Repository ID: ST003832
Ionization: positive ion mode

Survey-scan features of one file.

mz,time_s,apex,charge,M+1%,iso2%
623.317,697,1.3e5,-,-,-
831.089,697,1.2e5,-,-,-
126.055,697,5.4e4,-,-,-
225.071,697,5.4e4,-,-,-
709.647,699,4.2e5,-,-,-
712.218,699,3.1e5,-,-,-
712.075,699,2.4e5,-,-,-
712.505,699,1.9e5,-,-,-
711.932,699,1.1e5,-,-,-
621.819,699,9.3e4,-,-,-
623.442,699,9.2e4,-,-,-
469.000,699,8.5e4,-,-,-
766.776,699,4.7e4,-,-,-
254.087,699,4.7e4,-,-,-
388.087,699,4.3e4,-,-,-
830.922,700,2.1e5,-,-,-
712.648,700,1.3e5,-,-,-
394.090,700,8.3e4,-,-,-
623.191,700,8.1e4,-,-,-
263.087,700,6.6e4,-,-,-
461.996,700,4.4e4,-,-,-
215.066,700,4.4e4,-,-,-
447.018,702,4.0e5,1,19,-
252.993,702,3.9e5,1,7,-
156.077,702,2.2e5,-,-,-
462.992,702,1.8e5,-,-,-
446.022,702,1.1e5,-,-,-
249.071,702,1.0e5,-,-,-
192.050,702,7.0e4,-,-,-
410.073,702,6.1e4,-,-,-
313.064,702,5.5e4,-,-,-
190.035,702,5.5e4,-,-,-
996.905,702,5.1e4,-,-,-
246.985,703,4.4e5,1,7,6
290.098,703,2.4e5,-,-,-
268.967,703,7.5e4,-,-,-
996.705,703,6.6e4,-,-,-
355.027,703,6.4e4,-,-,-
295.051,703,5.7e4,-,-,-
291.082,703,5.0e4,-,-,-
712.934,703,4.7e4,-,-,-
395.085,703,4.5e4,-,-,-
308.109,703,4.3e4,-,-,-
241.067,703,4.3e4,-,-,-
367.035,703,4.0e4,-,-,-
196.982,705,7.0e4,-,-,-
831.255,705,6.6e4,-,-,-
408.006,705,5.6e4,-,-,-
163.080,705,4.5e4,-,-,-
164.060,705,4.2e4,-,-,-
412.961,705,4.1e4,-,-,-
619.946,705,4.1e4,-,-,-
181.008,706,4.0e5,-,-,-
712.361,706,2.7e5,-,-,-
338.071,706,2.1e5,1,13,-
362.062,706,1.4e5,-,-,-
330.029,706,1.3e5,-,-,-
482.997,706,1.3e5,-,-,-
343.084,706,1.2e5,-,-,-
311.112,706,1.1e5,-,-,-
712.792,706,8.5e4,-,-,-
351.066,706,8.0e4,-,-,-
831.840,706,5.4e4,-,-,-
830.257,706,4.7e4,-,-,-
334.984,706,4.5e4,-,-,-
996.505,708,6.8e4,-,-,-
234.077,709,1.6e5,-,-,-
330.072,709,7.3e4,-,-,-
238.038,711,1.8e5,-,-,-
344.108,712,7.5e4,-,-,-
250.051,712,4.6e4,-,-,-
997.105,712,4.2e4,-,-,-
164.103,714,4.6e4,-,-,-
613.199,715,5.4e4,-,-,-
307.083,717,3.3e5,2,24,-
657.123,717,1.4e5,1,30,16
590.089,717,1.2e5,1,19,-
618.164,717,1.2e5,-,-,-
651.114,717,1.0e5,1,24,-
175.181,717,7.9e4,-,-,-
484.116,717,7.9e4,-,-,-
284.098,717,4.8e4,-,-,-
129.139,717,4.5e4,-,-,-
70.570,717,4.3e4,-,-,-
146.165,718,2.3e5,-,-,-
641.149,718,2.0e5,1,18,-
669.078,718,1.6e5,1,27,43
454.097,718,1.2e5,-,-,-
231.043,718,8.8e4,-,-,-
89.107,718,5.1e4,-,-,-
262.050,720,3.2e5,-,-,-
298.187,720,5.5e4,-,-,-
259.092,720,4.6e4,-,-,-
248.076,722,2.0e5,-,-,-
195.025,722,1.0e5,-,-,-
117.114,722,9.9e4,-,-,-
278.087,722,7.7e4,-,-,-
270.058,722,5.0e4,-,-,-
324.085,722,4.3e4,-,-,-
236.051,723,5.7e4,-,-,-
